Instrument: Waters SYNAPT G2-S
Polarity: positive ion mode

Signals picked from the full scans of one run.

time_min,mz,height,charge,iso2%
8.67,762.215,5.0e2,-,-
8.68,292.102,2.0e3,1,-
8.68,685.202,1.7e3,-,-
8.68,130.050,1.3e3,-,-
8.68,177.033,9.2e2,-,-
8.68,284.330,8.1e2,-,-
8.68,483.245,6.8e2,-,-
8.68,185.092,5.9e2,-,-
8.68,320.034,5.2e2,-,-
8.68,279.134,5.0e2,-,-
8.68,235.020,4.9e2,-,-
8.70,215.139,1.7e3,-,-
8.70,298.102,1.2e3,-,-
8.70,204.086,1.0e3,-,-
8.70,381.078,6.5e2,-,-
8.70,124.087,6.2e2,-,-
8.70,180.102,5.2e2,-,-
8.70,299.135,5.1e2,-,-
8.70,301.149,5.0e2,-,-
8.72,254.102,2.3e3,-,-
8.72,279.155,1.8e3,1,-
8.72,231.097,1.6e3,-,-
8.72,280.102,1.3e3,-,-
8.72,243.098,1.2e3,-,-
8.72,156.066,9.7e2,-,-
8.72,396.212,9.5e2,-,-
8.72,344.146,9.0e2,-,-
8.72,418.134,8.9e2,-,-
8.72,138.055,7.8e2,-,-
8.72,162.055,7.3e2,-,-
8.72,338.085,6.7e2,-,-
8.72,322.147,5.4e2,-,-
8.72,320.133,4.8e2,-,-
8.72,262.090,4.6e2,-,-
8.72,310.112,4.6e2,-,-
8.74,338.144,2.2e3,1,-
8.74,342.118,1.7e3,-,-
8.74,384.091,1.5e3,-,-
8.74,228.098,1.3e3,-,-
8.74,280.099,1.3e3,-,-
8.74,527.197,1.2e3,-,-
8.74,543.240,9.1e2,-,-
8.74,368.181,8.9e2,-,-
8.74,342.165,7.3e2,-,-
8.74,198.076,7.2e2,-,-
8.74,213.016,7.0e2,-,-
8.74,382.196,6.8e2,-,-
8.74,253.154,6.3e2,-,-
8.74,184.060,6.0e2,-,-
8.74,259.165,5.4e2,-,-
8.74,362.370,5.2e2,-,-
8.74,256.119,5.1e2,-,-
8.74,421.144,5.1e2,-,-
8.74,198.087,5.0e2,-,-
8.74,336.165,4.7e2,-,-
8.75,760.219,1.6e3,-,-
8.75,254.149,8.7e2,-,-
8.75,617.140,7.0e2,-,-
8.75,202.071,6.8e2,-,-
8.75,170.082,6.8e2,-,-
8.75,236.149,6.6e2,-,-
8.75,284.160,5.8e2,-,-
8.75,322.150,5.1e2,-,-
8.75,206.046,5.0e2,-,-
8.75,365.153,4.7e2,-,-
8.77,319.150,2.3e3,1,-
8.77,237.159,8.3e2,-,-
8.77,212.091,8.0e2,-,-
8.77,633.116,6.5e2,-,-
8.79,514.082,2.2e3,-,-
8.79,258.109,7.7e2,-,-
8.79,213.048,6.4e2,-,-
8.79,325.175,5.0e2,-,-
8.79,612.180,4.9e2,-,-
8.80,270.064,1.2e3,-,-
8.80,225.124,8.9e2,-,-
8.80,275.135,8.4e2,-,-
8.80,224.058,4.9e2,-,-
8.80,279.093,4.8e2,-,-
8.80,358.161,4.7e2,-,-
8.82,173.056,8.2e2,-,-
8.82,834.227,7.4e2,-,-
8.82,289.150,6.5e2,-,-
8.82,290.097,6.1e2,-,-
8.82,164.064,5.5e2,-,-
8.82,482.197,5.0e2,-,-
8.84,217.082,2.3e3,-,-
8.84,496.128,1.5e3,-,-
8.84,235.093,1.4e3,-,-
8.84,262.103,1.4e3,-,-
8.84,739.255,1.1e3,-,-
8.84,379.181,8.9e2,-,-
8.84,288.118,8.2e2,-,-
8.84,244.092,7.1e2,-,-
8.84,303.070,7.0e2,-,-
8.84,256.093,6.9e2,-,-
8.84,273.144,5.8e2,-,-
8.84,200.055,5.4e2,-,-
8.86,133.097,1.9e3,-,-
8.86,295.149,1.6e3,-,-
